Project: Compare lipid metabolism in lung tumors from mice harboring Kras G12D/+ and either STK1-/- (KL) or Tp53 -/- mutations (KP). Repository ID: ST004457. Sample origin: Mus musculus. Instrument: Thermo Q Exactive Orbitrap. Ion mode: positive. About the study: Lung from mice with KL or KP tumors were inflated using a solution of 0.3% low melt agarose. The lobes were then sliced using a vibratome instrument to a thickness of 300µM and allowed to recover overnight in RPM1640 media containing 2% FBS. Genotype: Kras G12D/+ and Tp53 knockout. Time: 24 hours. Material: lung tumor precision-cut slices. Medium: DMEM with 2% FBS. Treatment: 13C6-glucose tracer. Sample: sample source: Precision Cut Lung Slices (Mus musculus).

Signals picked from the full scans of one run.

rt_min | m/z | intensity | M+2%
14.50 | 640.587 | 1.7e7 | 10
14.50 | 605.550 | 1.5e7 | 11
14.50 | 766.692 | 1.2e7 | -
14.50 | 884.770 | 1.2e7 | -
14.50 | 668.655 | 1.7e7 | 15
14.50 | 852.647 | 1.3e7 | 18
14.52 | 598.577 | 8.8e6 | -
14.56 | 829.715 | 3.0e7 | 20
14.57 | 650.644 | 1.1e8 | 16
14.57 | 972.801 | 2.3e7 | -
14.60 | 636.629 | 4.1e7 | 13
14.60 | 618.618 | 3.3e7 | 13
14.60 | 973.804 | 1.7e7 | -
14.60 | 894.695 | 1.4e7 | 22
14.60 | 646.577 | 1.0e7 | -
14.70 | 870.695 | 9.2e6 | 26
14.71 | 926.817 | 1.6e7 | 22
14.72 | 898.785 | 4.7e8 | 25
14.72 | 876.801 | 4.4e7 | 18
14.72 | 903.740 | 2.1e7 | 18
14.72 | 856.775 | 8.9e6 | 18
14.79 | 676.660 | 8.6e6 | 15
14.80 | 860.770 | 2.6e7 | 17
14.82 | 840.728 | 1.5e7 | -
14.84 | 846.749 | 1.5e7 | 35
14.85 | 827.709 | 1.1e7 | -
14.89 | 822.754 | 4.1e8 | 17
14.93 | 638.644 | 8.5e6 | -
14.97 | 901.802 | 3.4e7 | 7
14.97 | 866.723 | 1.2e7 | -
14.98 | 896.770 | 5.6e8 | -
14.98 | 901.725 | 2.7e7 | -
14.99 | 843.731 | 8.0e7 | 20
15.08 | 650.644 | 3.9e8 | 17
15.08 | 632.634 | 3.3e8 | 16
15.08 | 792.707 | 3.3e7 | -
15.08 | 654.657 | 2.6e7 | 64
15.08 | 636.647 | 2.0e7 | -
15.08 | 672.626 | 1.3e7 | 19
15.08 | 638.654 | 1.2e7 | -
15.08 | 1300.282 | 1.1e7 | 55
15.15 | 676.660 | 4.3e7 | 14
15.15 | 1467.006 | 1.3e7 | 44
15.16 | 658.649 | 3.0e7 | 14
15.16 | 1449.980 | 8.9e6 | 46
15.17 | 599.503 | 1.3e7 | -
15.19 | 830.663 | 8.3e6 | 21
15.25 | 827.709 | 7.7e6 | -
15.31 | 607.566 | 9.4e6 | 8
15.32 | 916.738 | 1.5e7 | 25
15.37 | 872.711 | 7.6e6 | -
15.38 | 903.740 | 8.5e6 | -
15.39 | 565.555 | 8.6e6 | 9
15.39 | 899.788 | 9.9e7 | -
15.39 | 876.801 | 6.3e7 | 18
15.39 | 882.791 | 4.0e7 | 19
15.44 | 942.754 | 1.1e7 | 26
15.45 | 786.742 | 1.4e7 | 7
15.47 | 652.660 | 1.3e8 | 22
15.47 | 785.739 | 2.9e7 | -
15.47 | 656.673 | 1.3e7 | 54
15.52 | 842.723 | 1.5e7 | -
15.57 | 678.675 | 9.7e6 | 20
15.58 | 818.723 | 3.4e7 | 18
15.59 | 892.738 | 4.4e7 | 20
15.63 | 664.660 | 1.6e7 | 17
15.63 | 646.649 | 1.2e7 | 18
15.64 | 692.634 | 2.4e7 | -
15.65 | 910.785 | 7.7e6 | 23
15.70 | 742.649 | 9.8e6 | -
15.73 | 948.801 | 3.3e7 | 25
15.73 | 972.801 | 2.9e7 | -
15.74 | 1451.995 | 7.7e6 | 40
15.77 | 1469.022 | 8.8e6 | 48
15.80 | 872.770 | 7.3e8 | 20
15.84 | 922.785 | 2.4e8 | -
15.84 | 877.724 | 3.1e7 | -
15.84 | 927.740 | 1.4e7 | -
15.84 | 996.801 | 1.1e7 | -
15.87 | 926.817 | 2.0e7 | -
15.88 | 923.788 | 1.6e8 | -
15.89 | 928.743 | 8.5e6 | -
15.93 | 927.820 | 1.3e7 | -
16.00 | 942.754 | 2.5e7 | 22
16.07 | 854.758 | 1.6e7 | 17
16.08 | 886.785 | 1.1e7 | 24
16.12 | 868.738 | 4.8e7 | 19
16.12 | 1679.507 | 1.2e7 | -
16.13 | 849.773 | 7.5e8 | 6
16.15 | 1681.513 | 8.2e6 | -
16.16 | 848.770 | 1.3e9 | -
16.16 | 853.724 | 4.3e7 | -
16.16 | 575.503 | 1.6e7 | -
16.19 | 678.675 | 5.1e7 | -
16.19 | 660.665 | 4.0e7 | 16
16.19 | 854.728 | 2.5e7 | -
16.19 | 869.699 | 1.1e7 | 21
16.19 | 551.503 | 8.9e6 | -
16.21 | 680.682 | 8.2e6 | 33
16.29 | 928.775 | 1.5e7 | -
16.32 | 929.778 | 8.7e6 | -
16.33 | 918.754 | 6.4e7 | -
16.33 | 992.770 | 4.2e7 | 26
16.39 | 584.561 | 2.1e7 | 9
16.39 | 920.760 | 1.4e7 | -
16.40 | 844.739 | 7.5e7 | -
16.40 | 942.754 | 1.3e7 | -
16.40 | 902.816 | 1.3e7 | -
16.43 | 846.746 | 1.3e7 | -
16.52 | 908.806 | 1.2e7 | -
16.52 | 858.790 | 8.9e6 | -
16.54 | 768.707 | 3.6e7 | 13
16.55 | 898.786 | 5.2e8 | -
16.55 | 901.795 | 2.3e7 | -
16.56 | 903.740 | 2.7e7 | -
16.63 | 900.791 | 1.1e8 | -
16.63 | 974.808 | 1.9e7 | -
16.67 | 972.801 | 7.3e7 | -
16.67 | 968.770 | 5.5e7 | 25
16.81 | 954.790 | 9.2e6 | 26
16.88 | 895.757 | 4.4e7 | -
16.88 | 841.801 | 1.4e7 | -
16.91 | 894.754 | 7.2e7 | -
16.91 | 880.774 | 9.1e6 | 24
17.03 | 879.740 | 4.1e7 | -
17.06 | 874.786 | 1.1e9 | 20
17.06 | 880.743 | 2.5e7 | -
17.10 | 895.715 | 8.1e6 | 23
17.15 | 837.773 | 1.2e7 | -
17.19 | 836.770 | 2.1e7 | -
17.19 | 904.774 | 1.8e7 | 25
17.19 | 719.653 | 1.5e7 | -
17.19 | 994.785 | 7.7e6 | -
17.22 | 868.740 | 9.3e7 | -
17.22 | 718.649 | 2.7e7 | -
17.25 | 872.762 | 1.2e7 | -
17.28 | 870.754 | 7.7e7 | -
17.29 | 944.770 | 1.3e8 | -
17.29 | 946.776 | 3.1e7 | -
17.29 | 949.725 | 9.4e6 | -
17.31 | 945.773 | 9.0e7 | -
17.32 | 910.785 | 9.9e6 | -
17.38 | 794.723 | 5.3e7 | 16
17.40 | 974.816 | 1.7e7 | -
17.43 | 885.809 | 8.7e6 | -
17.45 | 924.801 | 1.2e8 | 23
17.45 | 884.806 | 1.4e7 | -
17.45 | 929.756 | 8.5e6 | -
17.56 | 948.801 | 1.0e8 | 26
17.56 | 953.756 | 8.5e6 | -
17.63 | 920.770 | 1.1e8 | 22
17.63 | 925.726 | 8.6e6 | 24
17.64 | 900.801 | 5.0e7 | -
17.66 | 901.805 | 3.1e7 | -
17.66 | 668.634 | 8.5e6 | -
17.67 | 968.770 | 1.5e7 | 29
17.67 | 820.739 | 1.1e7 | 16
17.69 | 844.739 | 1.7e7 | 16
17.99 | 812.545 | 9.1e6 | 20
17.99 | 790.560 | 8.8e6 | 15
